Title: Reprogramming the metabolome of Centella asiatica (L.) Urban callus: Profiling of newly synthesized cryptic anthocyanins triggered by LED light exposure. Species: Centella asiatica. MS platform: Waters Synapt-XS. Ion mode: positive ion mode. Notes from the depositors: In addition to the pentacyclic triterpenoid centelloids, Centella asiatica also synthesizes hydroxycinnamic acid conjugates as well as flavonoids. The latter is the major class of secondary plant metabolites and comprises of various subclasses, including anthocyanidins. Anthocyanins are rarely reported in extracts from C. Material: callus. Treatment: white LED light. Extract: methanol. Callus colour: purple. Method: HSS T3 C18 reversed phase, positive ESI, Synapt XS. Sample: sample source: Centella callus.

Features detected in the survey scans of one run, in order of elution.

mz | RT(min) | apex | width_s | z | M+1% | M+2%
176.988 | 0.10 | 3.0e2 | 8 | - | - | -
200.003 | 0.11 | 2.4e2 | 3 | - | - | -
194.135 | 0.16 | 2.4e2 | 4 | - | - | -
183.001 | 0.19 | 3.7e2 | 7 | - | - | -
176.990 | 0.19 | 2.2e2 | 2 | - | - | -
176.988 | 0.24 | 2.9e2 | 8 | - | - | -
183.004 | 0.25 | 3.4e2 | 2 | - | - | -
186.972 | 0.26 | 2.3e2 | 3 | - | - | -
280.120 | 0.26 | 4.0e2 | 5 | - | - | -
186.974 | 0.30 | 2.2e2 | 4 | - | - | -
183.001 | 0.35 | 3.9e2 | 12 | - | - | -
280.120 | 0.36 | 3.1e2 | 9 | - | - | -
158.017 | 0.36 | 3.0e2 | 18 | - | - | -
187.143 | 0.36 | 2.2e2 | 14 | - | - | -
224.147 | 0.41 | 2.6e2 | 9 | - | - | -
187.145 | 0.41 | 2.2e2 | 3 | - | - | -
186.973 | 0.45 | 2.8e2 | 6 | - | - | -
279.178 | 0.47 | 2.2e2 | 4 | - | - | -
171.164 | 0.49 | 2.7e2 | 13 | - | - | -
186.972 | 0.50 | 2.5e2 | 8 | - | - | -
224.144 | 0.50 | 2.1e2 | 2 | - | - | -
187.143 | 0.52 | 2.3e2 | 6 | - | - | -
279.184 | 0.53 | 2.1e2 | 5 | - | - | -
224.149 | 0.55 | 3.1e2 | 8 | - | - | -
183.003 | 0.56 | 2.7e2 | 3 | - | - | -
176.988 | 0.56 | 2.6e2 | 7 | - | - | -
194.136 | 0.56 | 2.1e2 | 2 | - | - | -
183.002 | 0.61 | 3.6e2 | 4 | - | - | -
171.162 | 0.61 | 2.6e2 | 3 | - | - | -
280.120 | 0.62 | 3.0e2 | 5 | - | - | -
279.184 | 0.62 | 2.0e2 | 4 | - | - | -
200.005 | 0.63 | 3.1e2 | 7 | - | - | -
224.146 | 0.63 | 2.9e2 | 2 | - | - | -
186.975 | 0.64 | 2.3e2 | 1 | - | - | -
169.061 | 0.66 | 5.6e2 | 2 | - | - | -
269.037 | 0.67 | 2.7e2 | 4 | - | - | -
287.984 | 0.67 | 2.4e2 | 4 | - | - | -
268.039 | 0.68 | 5.6e2 | 5 | - | - | -
273.978 | 0.68 | 3.6e2 | 2 | - | - | -
349.970 | 0.68 | 2.2e2 | 2 | - | - | -
400.974 | 0.68 | 6.5e2 | 3 | - | - | -
306.990 | 0.68 | 5.9e2 | 1 | 1 | 28 | 24
356.002 | 0.68 | 2.6e2 | 3 | - | - | -
286.983 | 0.69 | 5.5e2 | 4 | - | - | -
305.996 | 0.69 | 3.2e2 | 5 | - | - | -
425.991 | 0.69 | 3.2e2 | 3 | - | - | -
439.973 | 0.69 | 2.4e2 | 3 | - | - | -
214.024 | 0.69 | 2.1e2 | 3 | - | - | -
402.974 | 0.69 | 5.2e2 | 3 | - | - | -
423.991 | 0.69 | 3.8e2 | 3 | - | - | -
197.059 | 0.69 | 3.5e2 | 4 | - | - | -
192.079 | 0.69 | 3.4e2 | 5 | - | - | -
288.980 | 0.69 | 3.1e2 | 4 | - | - | -
328.010 | 0.69 | 2.8e2 | 2 | - | - | -
302.964 | 0.69 | 2.3e2 | 2 | - | - | -
309.998 | 0.69 | 2.0e2 | 3 | - | - | -
416.952 | 0.70 | 4.8e2 | 4 | - | - | -
401.976 | 0.70 | 3.6e2 | 4 | - | - | -
387.965 | 0.70 | 2.8e2 | 4 | - | - | -
353.977 | 0.70 | 2.3e2 | 4 | - | - | -
371.989 | 0.70 | 5.4e2 | 3 | 1 | 32 | -
174.040 | 0.70 | 4.3e2 | 5 | - | - | -
398.940 | 0.70 | 2.0e2 | 3 | - | - | -
201.991 | 0.71 | 3.8e2 | 4 | - | - | -
332.991 | 0.71 | 3.7e2 | 3 | - | - | -
418.962 | 0.71 | 3.2e2 | 3 | - | - | -
418.945 | 0.71 | 2.8e2 | 3 | - | - | -
424.990 | 0.71 | 2.2e2 | 2 | - | - | -
276.011 | 0.71 | 4.4e2 | 2 | - | - | -
346.939 | 0.71 | 3.2e2 | 3 | - | - | -
330.958 | 0.71 | 2.9e2 | 4 | - | - | -
198.956 | 0.71 | 2.9e2 | 2 | - | - | -
442.919 | 0.71 | 2.6e2 | 3 | - | - | -
157.029 | 0.71 | 2.2e2 | 5 | - | - | -
208.058 | 0.71 | 2.1e2 | 2 | - | - | -
364.953 | 0.71 | 4.6e2 | 2 | - | - | -
282.016 | 0.71 | 4.4e2 | 3 | - | - | -
369.956 | 0.71 | 3.3e2 | 3 | - | - | -
288.965 | 0.71 | 2.7e2 | 2 | - | - | -
439.964 | 0.71 | 2.6e2 | 1 | - | - | -
460.932 | 0.71 | 2.4e2 | 3 | - | - | -
417.955 | 0.71 | 2.2e2 | 4 | - | - | -
373.987 | 0.71 | 2.2e2 | 2 | - | - | -
320.971 | 0.71 | 2.0e2 | 3 | - | - | -
240.987 | 0.72 | 6.8e2 | 3 | - | - | -
296.996 | 0.72 | 3.7e2 | 3 | - | - | -
214.935 | 0.72 | 3.1e2 | 2 | - | - | -
217.969 | 0.72 | 3.0e2 | 2 | - | - | -
460.924 | 0.72 | 2.7e2 | 2 | 1 | 38 | -
144.008 | 0.72 | 2.6e2 | 1 | - | - | -
190.019 | 0.72 | 5.6e2 | 3 | - | - | -
252.993 | 0.72 | 3.6e2 | 4 | - | - | -
171.062 | 0.72 | 2.0e2 | 5 | - | - | -
295.995 | 0.73 | 6.4e2 | 2 | - | - | -
281.969 | 0.73 | 4.4e2 | 2 | - | - | -
387.971 | 0.73 | 3.6e2 | 3 | - | - | -
283.966 | 0.73 | 3.5e2 | 2 | - | - | -
254.958 | 0.73 | 2.8e2 | 2 | - | - | -
172.007 | 0.73 | 5.3e2 | 3 | - | - | -
140.973 | 0.73 | 5.1e2 | 2 | - | - | -
190.997 | 0.73 | 4.7e2 | 2 | - | - | -
251.180 | 0.73 | 2.2e2 | 2 | - | - | -
192.993 | 0.73 | 3.0e2 | 2 | - | - | -
301.099 | 0.74 | 2.7e2 | 1 | - | - | -
149.966 | 0.74 | 2.4e2 | 1 | - | - | -
215.107 | 0.74 | 6.1e2 | 1 | - | - | -
231.085 | 0.74 | 3.7e2 | 1 | - | - | -
156.056 | 0.74 | 5.6e2 | 2 | - | - | -
252.906 | 0.75 | 3.0e2 | 1 | - | - | -
309.152 | 0.75 | 2.8e2 | 2 | - | - | -
421.000 | 0.75 | 2.8e2 | 1 | - | - | -
572.802 | 0.75 | 2.7e2 | 1 | - | - | -
336.874 | 0.75 | 5.4e2 | 2 | - | - | -
207.068 | 0.75 | 5.0e2 | 2 | - | - | -
322.894 | 0.75 | 4.1e2 | 1 | - | - | -
388.890 | 0.75 | 3.3e2 | 1 | - | - | -
375.249 | 0.75 | 2.4e2 | 3 | - | - | -
488.832 | 0.76 | 4.1e2 | 2 | - | - | -
404.863 | 0.76 | 3.4e2 | 1 | - | - | -
375.005 | 0.76 | 4.5e2 | 3 | - | - | -
512.828 | 0.76 | 4.2e2 | 2 | - | - | -
390.982 | 0.76 | 4.1e2 | 3 | - | - | -
307.013 | 0.76 | 3.9e2 | 3 | - | - | -
185.086 | 0.76 | 3.6e2 | 3 | - | - | -
578.823 | 0.76 | 3.5e2 | 2 | - | - | -
494.853 | 0.76 | 3.4e2 | 3 | - | - | -
678.775 | 0.76 | 3.4e2 | 2 | - | - | -
680.761 | 0.76 | 2.3e2 | 4 | - | - | -
410.885 | 0.76 | 2.3e2 | 3 | - | - | -
291.039 | 0.76 | 2.0e2 | 2 | - | - | -
694.745 | 0.76 | 4.2e2 | 3 | - | - | -
428.858 | 0.76 | 3.1e2 | 3 | - | - | -
542.946 | 0.76 | 2.5e2 | 1 | - | - | -
762.738 | 0.76 | 2.2e2 | 1 | - | - | -
526.963 | 0.76 | 1.9e2 | 1 | - | - | -
390.989 | 0.77 | 3.6e2 | 2 | - | - | -
612.757 | 0.77 | 2.7e2 | 2 | - | - | -
696.756 | 0.77 | 2.5e2 | 2 | - | - | -
596.786 | 0.77 | 2.4e2 | 3 | - | - | -
309.157 | 0.77 | 2.2e2 | 1 | - | - | -
344.893 | 0.77 | 2.0e2 | 2 | - | - | -
275.896 | 0.77 | 2.1e2 | 3 | - | - | -
716.674 | 0.77 | 2.7e2 | 3 | - | - | -
718.677 | 0.77 | 2.1e2 | 2 | - | - | -
548.736 | 0.78 | 7.2e2 | 2 | - | - | -
382.797 | 0.78 | 6.8e2 | 1 | - | - | -
280.855 | 0.78 | 6.2e2 | 1 | - | - | -
174.903 | 0.78 | 4.4e2 | 1 | - | - | -
298.827 | 0.78 | 4.1e2 | 1 | - | - | -
700.698 | 0.78 | 4.0e2 | 2 | 1 | 30 | 70
550.733 | 0.78 | 4.0e2 | 2 | - | - | -
600.749 | 0.78 | 3.6e2 | 2 | - | - | -
466.763 | 0.78 | 3.4e2 | 2 | - | - | -
684.726 | 0.78 | 2.8e2 | 2 | - | - | -
784.658 | 0.78 | 2.3e2 | 1 | - | - | -
852.664 | 0.78 | 2.2e2 | 2 | - | - | -
706.674 | 0.78 | 2.2e2 | 2 | - | - | -
618.736 | 0.78 | 3.1e2 | 2 | - | - | -
192.927 | 0.78 | 2.2e2 | 2 | - | - | -
786.680 | 0.78 | 2.0e2 | 2 | - | - | -
768.695 | 0.79 | 2.0e2 | 3 | - | - | -
376.840 | 0.79 | 7.2e2 | 3 | - | - | -
626.746 | 0.79 | 6.7e2 | 3 | - | - | -
360.866 | 0.79 | 6.2e2 | 3 | - | - | -
612.774 | 0.79 | 4.1e2 | 3 | - | - | -
678.761 | 0.79 | 3.8e2 | 3 | - | - | -
710.715 | 0.79 | 3.1e2 | 2 | - | - | -
696.744 | 0.79 | 2.8e2 | 3 | - | - | -
530.803 | 0.79 | 2.2e2 | 3 | - | - | -
462.810 | 0.79 | 2.2e2 | 3 | - | - | -
596.801 | 0.79 | 3.0e2 | 3 | - | - | -
546.777 | 0.79 | 2.9e2 | 4 | - | - | -
778.714 | 0.79 | 2.6e2 | 2 | - | - | -
530.794 | 0.79 | 2.0e2 | 3 | - | - | -
616.736 | 0.80 | 6.0e2 | 2 | - | - | -
294.870 | 0.80 | 5.0e2 | 3 | - | - | -
632.704 | 0.80 | 2.9e2 | 3 | - | - | -
634.718 | 0.80 | 2.6e2 | 2 | - | - | -
532.770 | 0.80 | 7.0e2 | 1 | - | - | -
382.805 | 0.80 | 6.0e2 | 1 | - | - | -
466.773 | 0.80 | 4.3e2 | 2 | - | - | -
298.836 | 0.80 | 3.9e2 | 1 | - | - | -
534.768 | 0.80 | 3.4e2 | 2 | - | - | -
550.745 | 0.80 | 3.1e2 | 2 | - | - | -
432.815 | 0.81 | 4.1e2 | 3 | - | - | -
366.824 | 0.81 | 4.1e2 | 3 | - | - | -
403.015 | 0.81 | 3.9e2 | 1 | - | - | -
348.818 | 0.81 | 3.2e2 | 2 | - | - | -
450.793 | 0.81 | 3.1e2 | 3 | - | - | -
416.808 | 0.81 | 2.4e2 | 1 | - | - | -
337.020 | 0.81 | 3.1e2 | 1 | - | - | -
538.728 | 0.81 | 2.8e2 | 1 | - | - | -
216.035 | 0.81 | 2.8e2 | 1 | - | - | -
282.860 | 0.81 | 2.2e2 | 1 | - | - | -
227.135 | 0.81 | 2.1e2 | 1 | - | - | -
324.990 | 0.81 | 2.7e2 | 1 | - | - | -
422.972 | 0.82 | 2.0e2 | 1 | - | - | -
208.990 | 0.82 | 4.1e2 | 2 | - | - | -
102.064 | 0.82 | 3.6e2 | 2 | - | - | -
292.220 | 0.82 | 2.7e2 | 1 | - | - | -
